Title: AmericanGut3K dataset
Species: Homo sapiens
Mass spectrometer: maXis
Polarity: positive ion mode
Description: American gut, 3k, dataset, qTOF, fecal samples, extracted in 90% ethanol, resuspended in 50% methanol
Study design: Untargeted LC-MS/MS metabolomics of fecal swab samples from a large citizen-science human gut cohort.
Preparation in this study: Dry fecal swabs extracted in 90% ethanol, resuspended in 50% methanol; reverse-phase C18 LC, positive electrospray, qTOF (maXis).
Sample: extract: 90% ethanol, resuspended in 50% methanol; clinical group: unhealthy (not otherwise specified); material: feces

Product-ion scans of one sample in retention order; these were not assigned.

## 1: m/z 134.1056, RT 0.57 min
# 质荷比,相对强度
86.0944,35.4
87.0985,100.0
132.1014,12.3
134.1056,9.2

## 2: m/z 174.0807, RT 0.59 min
# 质荷比,相对强度
119.9401,20.1
130.1104,16.6
143.9722,14.4
157.0940,17.3
174.0830,100.0

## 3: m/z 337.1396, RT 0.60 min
# 质荷比,相对强度
132.1007,50.9
178.9454,38.6
184.9723,64.9
210.9808,100.0
213.0618,52.6
219.0338,63.1
224.9732,66.7
231.0305,68.4
248.9747,35.1
250.9898,45.6
252.9437,33.3
276.0284,75.4
292.9049,28.1
299.1329,47.4
300.7772,33.3
319.1800,47.4

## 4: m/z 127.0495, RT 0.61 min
# 质荷比,相对强度
84.9592,16.9
110.0226,9.0
127.0474,100.0

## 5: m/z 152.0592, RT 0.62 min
# 质荷比,相对强度
81.0678,7.0
89.0581,24.7
95.0690,6.4
100.0227,8.0
110.0350,6.7
112.0503,5.2
127.0450,11.3
128.0435,8.2
130.0325,7.5
130.1083,7.5
133.0861,4.4
135.0289,14.7
136.0413,4.9
146.9535,6.2
148.0288,4.6
152.0567,100.0

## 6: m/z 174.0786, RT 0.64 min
# 质荷比,相对强度
128.0665,28.0
132.0008,25.4
156.9568,17.8
163.0280,27.1
174.0807,100.0

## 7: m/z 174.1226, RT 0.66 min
# 质荷比,相对强度
86.9751,5.0
109.0639,7.9
127.1082,8.1
127.9750,4.5
128.0670,12.0
137.0394,6.7
147.1114,5.0
150.0100,4.5
152.0382,8.4
155.0309,6.7
158.0002,3.8
174.1215,100.0

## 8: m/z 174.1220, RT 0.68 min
# 质荷比,相对强度
86.9558,5.2
114.9738,9.5
128.0698,8.0
129.9933,8.0
137.0191,10.4
138.0473,8.0
156.1402,7.7
164.0218,8.9
165.0086,8.3
174.1219,100.0

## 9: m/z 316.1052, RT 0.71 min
# 质荷比,相对强度
85.0285,10.0
86.0289,11.1
90.0565,9.4
109.0293,11.1
127.0383,12.8
136.0389,29.7
147.0557,9.4
153.0386,11.4
154.0455,100.0
155.0541,10.6
161.0410,10.8
166.0501,9.7
178.0473,9.7
208.0643,14.2
296.0783,10.6
298.0887,51.4
299.0984,30.8
316.1020,15.8

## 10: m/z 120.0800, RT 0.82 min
# 质荷比,相对强度
91.0536,4.9
103.0514,11.7
115.0003,3.0
118.0582,3.6
120.0786,100.0

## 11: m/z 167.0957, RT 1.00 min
# 质荷比,相对强度
103.0540,4.7
120.0796,100.0
121.0822,16.8
149.0557,4.4

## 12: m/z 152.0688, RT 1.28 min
# 质荷比,相对强度
78.0640,8.8
110.0598,24.2
129.0216,9.3
134.0578,6.4
152.0697,100.0

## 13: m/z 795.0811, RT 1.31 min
# 质荷比,相对强度
174.0553,13.9
174.1712,8.0
264.9642,8.3
265.0723,6.2
274.0747,6.8
383.7965,7.4
405.4814,9.5
464.9348,7.1
542.7509,8.3
544.9427,9.8
600.0336,8.3
617.4885,10.7
644.0071,100.0
644.6725,6.5
644.9967,10.7
672.8711,8.3
730.9250,14.5
731.9280,7.1

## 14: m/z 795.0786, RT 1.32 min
# 质荷比,相对强度
174.0571,11.4
279.8998,7.5
420.8959,5.1
434.0099,6.1
458.0319,7.9
517.0360,7.7
547.9347,5.8
554.8409,6.5
618.9735,6.1
644.0145,100.0
645.0101,9.1
665.0378,5.4
701.8830,4.7
719.9824,5.1
722.9972,6.1
727.9513,4.7
729.9274,10.3
755.9328,4.7

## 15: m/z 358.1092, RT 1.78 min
# 质荷比,相对强度
147.0761,12.6
186.0753,17.8
204.0799,14.5
205.0456,11.2
221.0715,9.6
233.0670,10.7
237.0654,25.8
238.0659,16.2
257.0016,10.1
293.0544,16.2
311.0615,10.7
311.3848,9.9
322.0848,66.3
323.0875,8.2
340.0919,76.2
341.0768,12.9
341.1078,9.6
358.1048,100.0

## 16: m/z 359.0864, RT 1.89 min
# 质荷比,相对强度
113.9920,10.3
193.0798,10.3
197.1635,12.8
198.0788,13.8
200.0686,11.0
205.0266,10.0
228.1270,15.5
238.0661,11.4
249.0664,13.1
265.0648,25.2
266.0576,12.8
271.8601,11.0
321.3837,13.5
323.0656,44.1
327.0560,11.4
340.0834,21.7
341.0759,100.0
342.0843,30.7

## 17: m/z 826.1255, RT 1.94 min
# 质荷比,相对强度
115.9836,8.2
146.0574,31.5
188.0690,44.2
189.0737,7.9
205.0960,62.6
267.9374,11.3
269.9251,8.4
416.4959,7.9
467.4720,7.7
477.9845,9.0
540.0067,18.4
541.7136,8.2
622.0292,100.0
622.1230,9.2
622.9715,7.9
623.0261,37.1
624.0269,11.3
688.0701,7.7

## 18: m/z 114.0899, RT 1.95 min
# 质荷比,相对强度
90.9479,22.2
114.0905,100.0

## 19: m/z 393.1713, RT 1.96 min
# 质荷比,相对强度
114.0630,7.6
135.0274,6.8
142.9963,5.1
146.0635,7.6
155.0681,5.6
215.0094,6.2
231.1451,5.6
270.1474,6.2
291.0565,9.3
309.2102,6.5
326.0508,7.9
333.1271,5.1
369.9264,6.5
370.1989,5.4
373.1585,12.1
387.0995,5.9
391.0446,6.2
393.1701,100.0

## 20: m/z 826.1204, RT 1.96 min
# 质荷比,相对强度
136.0575,4.0
146.0631,3.6
169.0722,5.5
188.0685,17.9
205.0957,36.4
223.9400,3.8
233.9758,4.4
269.9389,4.1
331.9604,4.3
434.9639,5.4
540.0105,12.3
587.8199,3.8
622.0281,100.0
622.2870,3.8
623.0320,18.5
624.0287,5.1
644.0857,4.1
650.5233,4.3

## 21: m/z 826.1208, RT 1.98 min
# 质荷比,相对强度
118.0646,3.3
160.0926,3.2
188.0685,11.8
205.0988,33.0
206.1019,5.1
393.9712,3.5
415.9745,3.2
437.0826,3.2
448.0912,3.5
622.0273,100.0
623.0289,8.0

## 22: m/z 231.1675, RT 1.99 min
# 质荷比,相对强度
85.0459,8.3
86.0957,6.9
87.1002,19.2
127.0415,6.1
140.0773,7.8
164.0392,5.0
167.0846,11.9
169.0828,6.1
170.0524,5.6
185.1566,4.7
186.1681,6.7
213.1584,9.4
215.0425,5.0
231.1689,100.0

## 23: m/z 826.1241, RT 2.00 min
# 质荷比,相对强度
146.0625,4.9
173.0783,5.5
188.0703,32.8
205.0962,22.1
209.0160,5.1
259.0414,5.1
463.1119,4.4
469.5080,5.4
477.9974,7.6
590.5709,6.2
622.0270,100.0
623.0358,10.6
623.9293,5.2
624.0340,6.8
635.1619,4.6
644.0237,4.6
668.7672,4.5
768.0411,4.6

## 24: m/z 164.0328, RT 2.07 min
# 质荷比,相对强度
80.0450,4.6
108.0461,9.4
121.0293,3.9
121.0842,4.4
123.0459,5.2
130.9582,5.9
136.0395,11.2
139.0375,6.8
139.9791,2.8
150.0146,4.2
164.0339,100.0

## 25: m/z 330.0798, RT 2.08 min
# 质荷比,相对强度
181.0724,3.6
192.0695,8.0
193.0758,6.6
196.0390,5.6
197.0401,4.1
209.0716,8.9
224.0328,5.4
237.0659,3.9
249.0657,19.1
250.0683,5.7
265.0596,26.1
266.0662,5.6
293.0541,97.8
294.0578,21.9
311.0654,100.0
312.0678,21.3
330.0769,15.7

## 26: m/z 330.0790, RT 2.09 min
# 质荷比,相对强度
192.0667,4.8
193.0745,3.6
196.0399,5.6
209.0698,5.9
221.0699,3.6
237.0646,3.3
249.0647,18.1
265.0593,20.7
266.0643,3.9
293.0546,79.5
294.0581,12.6
311.0650,100.0
312.0688,16.7
330.0787,19.0

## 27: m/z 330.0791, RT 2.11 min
# 质荷比,相对强度
192.0676,5.5
193.0744,5.0
196.0379,5.3
209.0706,5.3
221.0710,3.2
224.0334,3.3
237.0651,3.5
249.0653,17.3
250.0689,3.3
265.0601,20.7
266.0631,4.3
293.0551,76.4
294.0583,15.7
311.0653,100.0
312.0682,19.1
330.0796,18.5

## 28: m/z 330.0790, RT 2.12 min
# 质荷比,相对强度
192.0674,5.6
193.0739,4.1
196.0385,5.5
209.0699,5.1
221.0692,3.4
224.0331,3.3
237.0645,3.7
249.0649,16.8
265.0598,21.4
266.0634,4.5
293.0547,82.6
294.0577,15.7
311.0651,100.0
312.0680,18.1
330.0785,18.2

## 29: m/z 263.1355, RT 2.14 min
# 质荷比,相对强度
86.0954,3.4
86.1104,4.1
87.0985,3.5
132.0522,3.6
196.0434,3.2
198.0665,3.6
200.1070,4.3
216.0922,5.8
217.0633,3.6
226.1423,3.2
235.0710,3.1
240.1788,4.9
245.0876,4.0
247.0672,3.9
249.8311,3.9
261.1304,100.0
263.1336,36.4

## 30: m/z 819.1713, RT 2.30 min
# 质荷比,相对强度
190.0163,16.7
196.0603,8.3
208.0292,32.3
226.0371,9.4
252.0148,9.6
270.0257,6.0
271.0283,8.1
341.0765,9.8
385.0682,48.4
386.0734,7.2
403.0821,25.5
429.0577,41.7
430.0636,5.9
447.0695,100.0
448.0719,25.8
449.0770,9.5
624.1107,51.7
625.1152,22.1

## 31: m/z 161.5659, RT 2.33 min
# 质荷比,相对强度
106.0637,28.4
126.0411,100.0
135.0450,45.9
137.0138,24.3
139.0076,64.9
139.9780,21.6
145.0115,24.3
148.9497,32.4

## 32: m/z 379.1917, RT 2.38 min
# 质荷比,相对强度
84.0794,10.9
107.0668,7.9
120.0775,8.2
202.0521,7.9
221.0733,10.9
229.0700,8.2
234.1272,9.5
257.2488,9.5
263.0999,15.5
268.1253,10.2
272.0882,11.5
328.0752,7.9
335.1703,7.9
338.0676,7.9
347.2685,8.2
352.2083,8.6
377.1952,27.6
379.1886,100.0

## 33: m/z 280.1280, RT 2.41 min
# 质荷比,相对强度
95.0864,10.3
108.0569,21.0
119.0602,16.1
120.0609,9.6
134.0594,14.4
147.0531,10.7
149.0427,14.4
149.0694,52.2
152.0685,11.7
154.0872,10.7
165.0683,50.2
167.0779,13.4
168.1068,11.7
205.0834,11.0
235.0608,11.0
236.1352,14.1
242.1936,11.3
280.1249,100.0

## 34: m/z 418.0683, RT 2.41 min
# 质荷比,相对强度
140.0645,9.0
163.0818,6.9
167.0804,7.5
215.1340,7.2
217.0875,7.5
225.1317,10.2
229.1153,7.8
256.0143,100.0
257.0165,13.1
258.0106,65.4
260.0048,9.6
275.1333,9.3
354.2093,7.8
375.2217,8.1
382.9295,8.4
398.1796,11.3
416.1436,8.4
418.0638,34.0

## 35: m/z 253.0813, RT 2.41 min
# 质荷比,相对强度
87.0423,21.8
123.0447,5.9
152.0593,6.2
154.0467,5.9
165.0623,7.1
174.0417,7.1
176.0345,6.8
178.0501,100.0
179.0571,8.5
184.9280,9.0
192.0742,9.3
193.1191,8.2
197.1273,9.0
218.0432,34.5
222.0968,6.5
231.0399,8.2
236.0505,52.8
237.1281,8.5

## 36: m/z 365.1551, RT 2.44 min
# 质荷比,相对强度
120.0808,4.0
140.0191,3.5
215.1373,4.1
216.8840,3.9
217.1185,5.3
229.0545,3.1
231.0874,3.2
232.0504,3.6
251.0788,4.2
301.0500,3.9
302.1236,3.9
317.0051,3.1
319.1386,4.3
355.0873,4.1
355.9678,4.1
363.1188,5.0
363.1620,100.0
365.1577,49.7

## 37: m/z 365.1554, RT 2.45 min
# 质荷比,相对强度
305.1584,13.4
334.9778,3.3
363.1623,100.0
365.1559,46.8

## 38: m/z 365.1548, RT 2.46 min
# 质荷比,相对强度
305.1565,8.4
306.1592,3.5
363.1615,100.0
365.1564,24.9

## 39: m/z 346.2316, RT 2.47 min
# 质荷比,相对强度
89.0587,39.9
90.0617,3.4
133.0852,45.1
134.0883,4.0
177.1103,13.7
221.1378,5.0
239.1492,5.4
327.2007,100.0
328.2042,29.4
329.2043,6.2
344.2278,7.1

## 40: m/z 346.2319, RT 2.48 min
# 质荷比,相对强度
89.0589,49.2
90.0624,3.0
133.0843,58.4
134.0890,3.1
177.1120,26.8
195.1207,3.7
221.1356,6.1
239.1486,3.4
283.1768,4.7
327.1996,100.0
328.2045,33.6
329.2081,7.2
344.2252,8.7

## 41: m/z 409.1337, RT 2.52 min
# 质荷比,相对强度
81.0701,12.8
120.0771,11.4
200.1350,14.9
258.0655,12.1
273.0992,15.2
301.0914,33.9
302.0938,14.9
319.1039,21.8
323.8414,14.2
347.1308,12.1
365.1486,16.3
389.2353,19.4
391.1263,76.1
392.1214,25.6
393.2129,12.5
407.1796,24.6
407.2226,13.8
409.1358,100.0

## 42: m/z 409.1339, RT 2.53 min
# 质荷比,相对强度
148.0573,7.2
149.1263,8.2
202.1228,11.0
204.1379,9.1
251.1040,11.5
256.0666,8.4
257.1842,26.6
262.1703,9.1
268.1732,7.9
301.0892,25.7
319.1020,10.6
391.1238,68.8
392.1212,12.7
397.7022,8.9
399.1259,9.6
407.1260,8.4
407.1961,18.0
409.1337,100.0

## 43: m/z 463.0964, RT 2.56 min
# 质荷比,相对强度
90.9331,5.7
148.0380,4.6
152.0319,7.5
164.0139,4.6
206.0232,4.4
260.0538,6.4
283.0631,4.4
292.0405,5.2
296.0796,11.3
355.0580,9.0
397.8429,4.5
409.0674,5.5
427.0663,9.3
445.0887,38.0
446.0857,5.2
459.4909,4.4
461.2269,6.3
463.0966,100.0

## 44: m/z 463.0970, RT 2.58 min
# 质荷比,相对强度
148.0334,4.9
166.8056,4.9
188.0319,7.9
215.0687,5.3
246.0340,4.8
296.0793,5.3
322.1567,4.8
347.1865,5.8
355.0542,8.8
356.0590,7.5
393.2014,7.9
427.0785,11.5
428.0799,6.6
443.1368,4.9
445.0953,46.0
446.0903,5.8
460.1673,4.8
463.0963,100.0

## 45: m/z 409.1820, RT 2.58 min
# 质荷比,相对强度
83.0874,4.3
146.0268,4.7
165.0553,5.0
168.0937,4.6
213.1051,4.7
231.0954,5.0
236.0649,5.0
243.0883,4.6
277.0934,5.0
286.1392,4.3
302.0943,4.3
325.0903,4.3
342.0367,4.9
375.0375,4.6
388.7014,7.2
391.1246,27.7
407.1876,81.1
409.1840,100.0

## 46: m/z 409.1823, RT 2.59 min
# 质荷比,相对强度
100.9904,3.0
116.0685,2.6
121.0993,2.6
128.1436,2.6
130.0861,2.4
187.0497,3.8
200.0973,2.9
224.0543,2.7
237.1160,2.8
257.0671,3.3
281.8961,2.7
361.1550,3.0
389.1537,3.3
391.1215,13.4
392.1091,3.1
406.9570,2.6
407.1887,62.0
409.1823,100.0

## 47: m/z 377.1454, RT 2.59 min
# 质荷比,相对强度
84.0874,6.0
91.0519,4.0
128.0571,4.1
143.0650,6.7
172.0863,4.8
173.0802,5.1
199.0283,4.5
200.0738,4.5
202.0615,5.2
243.0878,44.4
244.0920,10.2
246.1204,6.8
259.1656,4.9
287.1349,4.1
289.7993,5.7
313.6714,4.3
358.0392,4.9
377.1469,100.0

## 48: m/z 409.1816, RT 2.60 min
# 质荷比,相对强度
349.1803,10.0
407.1876,100.0
409.1835,52.6

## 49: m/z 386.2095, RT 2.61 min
# 质荷比,相对强度
89.0589,39.0
133.0848,33.6
177.1108,14.5
221.1370,4.0
327.2013,4.3
371.2265,100.0
372.2283,7.7

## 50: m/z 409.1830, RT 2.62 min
# 质荷比,相对强度
349.1831,12.7
371.0667,3.6
389.0778,4.9
391.1266,3.9
407.0889,3.4
407.1891,100.0
409.1833,14.9

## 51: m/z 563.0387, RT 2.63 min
# 质荷比,相对强度
144.9794,3.2
159.1193,5.1
204.8318,3.2
218.0253,3.3
219.0339,4.8
271.0268,5.5
285.0968,3.4
293.0122,100.0
293.0996,10.9
294.0157,11.3
295.0092,9.3
311.0200,5.4
340.8739,4.0
354.1138,4.3
444.0972,3.1
481.2582,9.7
504.1179,4.4
561.2446,3.4

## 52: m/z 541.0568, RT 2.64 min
# 质荷比,相对强度
156.0104,54.5
157.0150,6.0
158.0045,3.3
271.0320,100.0
271.1126,4.7
272.0334,22.8
273.0257,9.3
428.0504,3.0

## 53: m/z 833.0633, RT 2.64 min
# 质荷比,相对强度
293.0125,100.0
294.0161,14.2
295.0060,7.7
311.0232,4.1
563.0380,18.7
564.0355,4.1

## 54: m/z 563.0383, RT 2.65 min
# 质荷比,相对强度
271.0357,10.2
292.9770,3.1
293.0137,100.0
294.0165,20.6
295.0109,9.9
311.0204,12.5
359.1072,3.2
432.3976,3.0
481.2568,11.4
482.2757,5.8
546.1956,3.0

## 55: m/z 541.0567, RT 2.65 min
# 质荷比,相对强度
108.0443,3.1
156.0104,47.1
157.0132,4.9
158.0085,4.0
271.0307,100.0
272.0335,11.9
273.0296,6.0

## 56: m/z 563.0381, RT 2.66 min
# 质荷比,相对强度
121.0984,3.1
271.0314,11.8
289.0966,3.1
293.0121,100.0
294.0153,11.5
295.0059,3.3
376.0275,3.3
481.2672,6.0

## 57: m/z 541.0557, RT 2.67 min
# 质荷比,相对强度
156.0103,41.7
271.0304,100.0
272.0336,9.7
273.0267,16.4

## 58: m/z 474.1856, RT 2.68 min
# 质荷比,相对强度
156.0080,17.1
220.0616,11.6
232.0625,19.8
240.0544,11.3
253.1388,11.3
263.0391,10.9
267.1295,13.3
271.9911,9.9
283.0741,42.0
301.0814,64.2
302.0908,19.5
319.0916,100.0
320.0961,29.0
329.8646,10.6
340.1346,11.3
399.0851,11.6
456.2372,11.3
472.2180,10.9

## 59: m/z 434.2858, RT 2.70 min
# 质荷比,相对强度
89.0587,32.6
133.0851,35.5
134.0874,3.2
177.1113,18.9
221.1361,5.3
327.2002,3.6
371.2281,3.8
415.2523,100.0
416.2560,23.7
417.2574,5.5
432.2791,35.6

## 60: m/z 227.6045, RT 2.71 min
# 质荷比,相对强度
108.0444,22.7
135.9459,26.5
145.0157,25.8
147.0496,25.0
161.0652,100.0
162.0715,21.2
163.0236,50.0
180.1007,36.4
181.0367,41.7
183.0752,50.0
189.0450,26.5
192.0662,31.1
205.0898,93.2
207.0520,93.9
208.1023,49.3
210.0784,36.4
219.0872,22.7
226.0944,25.8
